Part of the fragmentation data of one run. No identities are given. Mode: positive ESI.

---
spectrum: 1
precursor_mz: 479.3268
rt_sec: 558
mz: [98.9848,101.0576,153.0847,196.1438,225.0920,252.0593,267.1764,270.0023,282.2847,309.2061,311.1310,338.0878,359.2139,432.3708,435.3654,464.3882,479.3229]
intensity: [1000,56,98,65,74,80,192,62,62,89,59,101,89,95,136,95,367]

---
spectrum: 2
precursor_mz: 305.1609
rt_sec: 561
mz: [80.0502,85.1008,91.0546,95.0833,150.9442,167.0360,175.0769,190.0983,258.0028,303.1390,303.2310,305.1579]
intensity: [64,68,102,52,48,57,55,57,55,107,70,1000]

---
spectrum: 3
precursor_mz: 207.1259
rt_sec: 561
mz: [83.0609,84.0657,124.0873,148.0893,149.0902,150.0646,165.0750,165.1135,166.1078,168.0790,179.1037,189.1287,207.1232]
intensity: [85,55,87,125,35,187,51,314,33,44,84,71,1000]

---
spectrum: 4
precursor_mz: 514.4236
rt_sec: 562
mz: [121.1032,152.0720,169.1918,176.0801,184.1004,189.1639,190.8988,212.0393,215.1800,218.2003,261.2576,263.1840,264.2807,283.2516,286.0403,288.1149,293.2274,314.2689,338.1248,370.3543,386.3790,391.1219,420.4142,431.3473,432.3633,469.3104,476.4661,493.2944,493.4821,495.3791,500.1714,511.4675,512.4078,512.4952,514.4255]
intensity: [39,35,39,63,36,42,55,49,35,31,42,41,35,47,33,38,52,25,28,36,27,33,35,30,47,30,64,58,35,47,28,47,52,91,1000]

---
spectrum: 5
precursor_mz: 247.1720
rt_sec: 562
mz: [83.0492,97.1047,122.0722,124.0843,125.0842,128.0596,147.0564,148.0779,150.0643,206.1338,207.1423,218.1426]
intensity: [81,71,81,1000,78,74,74,81,78,78,107,104]

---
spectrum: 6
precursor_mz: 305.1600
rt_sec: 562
mz: [80.0391,80.0533,91.0583,118.9644,161.0988,169.0378,212.2392,227.1428,236.1771,241.2345,246.1534,247.9043,248.1562,303.1289,303.1824,305.1566]
intensity: [68,70,45,38,59,65,88,63,54,52,86,68,101,88,61,1000]

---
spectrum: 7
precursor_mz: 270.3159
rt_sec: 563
mz: [85.0998,99.1156,156.0829,200.0407,231.1100,231.1395,255.1360,270.3175]
intensity: [139,85,88,64,83,61,72,1000]

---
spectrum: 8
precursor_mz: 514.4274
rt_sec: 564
mz: [124.1172,133.1064,135.1172,166.0905,175.9566,177.1123,194.1182,206.1852,235.2295,258.1873,271.2079,275.2892,292.1041,319.7045,327.1984,330.9346,369.3429,411.2671,412.4171,451.4044,457.3374,459.4415,468.4123,494.4954,496.3866,497.4072,498.3786,498.4211,511.2898,511.4225,511.5209,512.2941,512.4177,512.4541,512.5156,514.4252]
intensity: [26,33,21,29,24,18,23,25,22,40,28,20,27,31,21,19,20,26,38,25,23,30,20,24,22,42,20,21,26,19,25,33,32,52,105,1000]

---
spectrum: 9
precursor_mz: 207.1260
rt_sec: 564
mz: [83.0568,104.0477,124.0869,125.0711,125.0830,136.0878,147.0927,148.0879,150.0655,150.0832,158.0416,163.1059,164.0716,165.0759,165.1139,166.0985,168.0835,170.0319,207.1258]
intensity: [110,91,166,85,88,113,232,458,116,69,60,94,69,69,727,307,85,56,1000]

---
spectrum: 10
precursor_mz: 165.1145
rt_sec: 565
mz: [83.0635,84.0449,107.0619,121.0897,122.0711,124.0873,148.0896,165.1129]
intensity: [76,158,71,46,43,1000,103,655]

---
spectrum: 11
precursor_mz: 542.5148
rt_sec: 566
mz: [87.0419,101.0689,111.0653,115.0961,124.0883,135.0984,235.9049,240.2751,241.2786,252.2686,253.2748,259.0846,270.2791,271.2863,272.2622,275.9279,276.2399,283.2694,300.2551,380.1048,419.4305,423.2755,450.5076,477.1201,496.8178,505.5206,506.4919,507.4568,523.3972,524.4273,524.5090,525.5095,526.5089,540.4286,540.5123,542.5177]
intensity: [59,39,51,39,59,41,47,77,42,307,82,41,289,73,90,41,42,82,49,44,41,46,39,41,52,44,59,42,41,62,801,421,55,145,42,1000]

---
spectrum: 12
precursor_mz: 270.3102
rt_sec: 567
mz: [124.0896,124.9238,147.0787,171.0331,186.1198,202.0988,212.1183,229.0983,230.1462]
intensity: [810,643,428,595,619,786,619,405,1000]

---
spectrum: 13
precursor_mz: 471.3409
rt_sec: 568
mz: [84.0796,104.9915,147.0204,291.1631,363.1285,411.3251,412.3234,421.3221,428.3930,469.1577,469.2993,469.3423]
intensity: [635,1000,481,442,423,481,500,385,365,308,711,385]

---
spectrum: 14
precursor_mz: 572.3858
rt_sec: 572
mz: [95.0855,136.0765,138.1013,180.1120,218.1472,227.1766,267.2765,283.2593,285.3057,293.0811,305.1862,309.3216,321.3235,345.2719,361.1451,375.2079,430.9880,448.2873,469.3387,505.3454,511.7507,517.2328,524.4730,530.3304,538.4413,556.6749,569.4792,569.5406,570.3240,570.4336,570.4707,572.3925]
intensity: [59,57,57,61,59,55,70,59,59,72,55,50,57,68,66,59,68,57,55,50,57,94,50,50,66,59,55,116,79,129,166,1000]

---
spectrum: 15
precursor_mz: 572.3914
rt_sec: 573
mz: [125.1254,133.0839,136.0878,211.2045,226.2480,228.2044,254.2437,255.2275,258.2647,267.2734,283.2621,293.2914,314.9862,321.0203,321.3288,386.0599,395.7746,403.1469,419.1302,427.2732,453.3610,469.3197,480.0178,532.9484,533.5081,542.5200,551.5452,552.2683,570.2590,570.3107,570.4152,570.5323,570.6923,572.3955]
intensity: [82,52,63,60,109,57,66,71,82,57,57,167,55,79,60,55,120,71,63,68,96,60,66,66,68,101,52,79,63,145,415,123,82,1000]

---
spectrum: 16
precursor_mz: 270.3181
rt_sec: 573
mz: [98.9797,111.0799,165.9710,202.0925,213.0970,230.1397,260.0294,268.2690]
intensity: [543,514,657,828,1000,600,1000,800]

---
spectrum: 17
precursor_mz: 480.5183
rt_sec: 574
mz: [98.9791,116.1062,125.0437,128.9842,186.2262,220.1363,249.1508,255.2845,256.2701,264.2810,284.1817,302.1418,310.2711,311.1369,436.3709,439.3275,465.3693,472.7299,473.7424,480.5152]
intensity: [94,43,81,127,53,51,59,92,140,64,76,71,43,64,56,43,109,46,43,1000]

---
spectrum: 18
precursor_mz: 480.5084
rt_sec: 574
mz: [85.0312,98.9823,124.9350,133.0876,237.1169,239.2509,256.2622,258.3136,311.1419,312.1327,313.3336,316.7342,329.0934,412.9920,435.3656,435.9753,443.0180,478.1993,478.4130]
intensity: [393,1000,328,475,361,311,295,443,361,295,410,328,262,508,672,262,410,262,344]

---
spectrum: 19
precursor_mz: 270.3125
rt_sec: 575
mz: [149.0815,189.1142,191.0980,201.1344,214.1769,215.1331,229.0975,230.1417,270.3163]
intensity: [68,51,70,58,53,51,60,60,1000]

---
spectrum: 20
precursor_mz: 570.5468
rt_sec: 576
mz: [85.0985,89.0555,90.9842,99.0788,117.0893,209.1781,227.2060,233.1499,255.2508,256.2692,267.2809,282.1368,283.2682,284.2921,293.2018,311.3092,312.3203,327.1995,330.0342,375.3993,390.0442,443.7106,510.4746,511.4801,550.5471,552.4843,552.5358,553.5426,554.4494,567.2437,567.4425,567.5764,568.5939,568.8483,568.9365,570.5533]
intensity: [59,81,120,98,105,69,56,56,78,69,91,74,76,294,74,169,154,59,59,54,59,54,64,54,140,78,380,270,74,93,76,147,86,91,61,1000]

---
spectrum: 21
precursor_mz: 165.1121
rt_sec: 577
mz: [82.0661,83.0618,124.0878,125.0783,128.8469,148.0884,165.1128]
intensity: [41,127,1000,124,41,183,599]

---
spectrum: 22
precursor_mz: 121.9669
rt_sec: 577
mz: [121.0755,121.9657,122.0716]
intensity: [290,1000,500]

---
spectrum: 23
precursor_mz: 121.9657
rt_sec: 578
mz: [75.9238,80.0494,85.1050,91.0538,95.0589,103.9907,105.0714,107.0769,121.9668]
intensity: [414,234,387,234,189,216,270,279,1000]

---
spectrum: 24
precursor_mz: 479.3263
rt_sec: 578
mz: [98.9825,99.0419,145.0984,149.0816,171.0955,179.1863,207.1416,227.1919,268.1927,302.2472,345.0191,431.3650,432.9716,435.3510,437.3678,440.8983,441.3421,465.3755,476.5106,479.3275]
intensity: [461,70,55,61,70,116,75,64,101,52,84,174,58,113,61,55,46,116,61,1000]

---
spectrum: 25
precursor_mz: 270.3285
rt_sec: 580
mz: [101.0738,211.0433,228.1245,240.1134,244.1193,254.2540]
intensity: [1000,378,453,302,415,359]

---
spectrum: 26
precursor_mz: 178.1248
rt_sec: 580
mz: [91.0538,92.0490,96.0419,119.0489,136.0876,152.0714,160.1100,161.0903,178.1232]
intensity: [74,53,45,64,60,79,48,60,1000]

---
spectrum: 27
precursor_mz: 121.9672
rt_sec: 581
mz: [121.0425,121.0779,121.9662,122.0724,122.0952]
intensity: [254,239,791,440,1000]

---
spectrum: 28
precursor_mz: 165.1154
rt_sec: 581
mz: [123.0634,124.0870,125.0691,148.0845,165.1128]
intensity: [63,1000,82,90,502]

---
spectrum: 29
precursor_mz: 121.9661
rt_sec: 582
mz: [82.0456,121.9650]
intensity: [291,1000]

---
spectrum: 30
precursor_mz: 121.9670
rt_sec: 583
mz: [105.0593,121.9656]
intensity: [109,1000]

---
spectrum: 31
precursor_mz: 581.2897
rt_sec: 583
mz: [99.1045,108.0854,148.0488,242.9776,262.2650,281.2379,297.2434,307.1145,315.0686,349.1955,371.2299,387.2390,451.3523,452.2838,452.3617,453.3648,469.2686,476.4711,503.2417,528.3631,532.4222,534.5446,556.3297,558.0059,561.4660,561.5082,577.1268,577.9045,578.4926,579.0125,579.2272,579.3495,579.4503,579.5565,581.2822]
intensity: [72,66,105,83,66,86,61,58,97,110,58,94,55,69,1000,406,64,66,64,64,116,77,58,66,55,66,75,94,58,61,130,149,61,108,227]

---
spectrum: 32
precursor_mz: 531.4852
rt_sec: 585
mz: [98.9705,101.0698,200.0185,247.9784,294.3205,316.7935,364.1057,411.3210,463.1077,488.9860,511.5144,513.5239,528.4390,529.3271,529.3669,529.4070,531.4918]
intensity: [33,27,39,41,36,29,27,33,39,31,33,39,36,36,67,120,1000]

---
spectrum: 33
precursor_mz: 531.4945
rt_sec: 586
mz: [89.0501,101.0603,187.1484,190.0221,220.9393,226.9522,241.1504,243.2504,281.2881,284.2916,313.0905,351.9458,369.1380,465.7838,477.4537,478.2254,488.0797,514.5156,515.4007,517.3139,528.3969,528.4637,528.5167,529.1458,529.2258,529.3506,529.4058]
intensity: [280,378,305,280,280,293,268,353,341,244,207,232,195,451,378,256,366,195,220,268,451,305,537,268,427,1000,341]

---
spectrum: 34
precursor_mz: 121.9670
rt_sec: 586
mz: [95.0537,118.9357,121.9651]
intensity: [75,66,1000]

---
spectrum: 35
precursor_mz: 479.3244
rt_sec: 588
mz: [82.9451,98.9852,137.0231,190.8916,215.0770,228.1768,240.2694,249.9710,267.1697,278.2304,311.1401,312.1353,338.1191,351.0151,378.3439,417.2868,435.3395,435.3654,446.3726,461.3414,476.2963,476.4037,479.3234]
intensity: [42,165,34,30,41,36,39,45,39,44,61,39,36,36,25,39,25,33,30,25,25,33,1000]

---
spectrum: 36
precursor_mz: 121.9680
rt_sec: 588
mz: [98.9481,121.9662]
intensity: [131,1000]

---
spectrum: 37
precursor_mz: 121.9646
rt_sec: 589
mz: [98.9509,121.9620]
intensity: [536,1000]

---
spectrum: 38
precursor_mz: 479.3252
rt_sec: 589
mz: [90.9789,98.9850,116.9993,124.9368,133.0895,145.0223,168.0341,172.9780,245.1045,256.2600,256.3117,267.1674,284.8158,290.0747,298.7912,311.1344,312.0089,333.0172,348.1794,361.1478,397.3394,427.3562,435.3534,436.3745,439.3262,459.3110,463.3724,477.0033,477.4191,479.3241]
intensity: [49,187,45,78,36,49,66,38,36,30,47,49,34,42,38,215,36,78,42,42,32,30,70,49,51,36,42,42,30,1000]

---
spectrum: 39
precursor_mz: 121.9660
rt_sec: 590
mz: [121.9664,122.0729,122.0938]
intensity: [1000,80,380]

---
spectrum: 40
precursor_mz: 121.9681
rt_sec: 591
mz: [83.0608,91.0413,95.0599,121.9673]
intensity: [61,81,47,1000]

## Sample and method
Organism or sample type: Homo sapiens
Mass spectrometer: maXis impact HD
Sample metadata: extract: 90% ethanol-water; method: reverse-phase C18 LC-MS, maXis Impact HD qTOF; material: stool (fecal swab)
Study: American Gut Phase 1 - Metabolomics
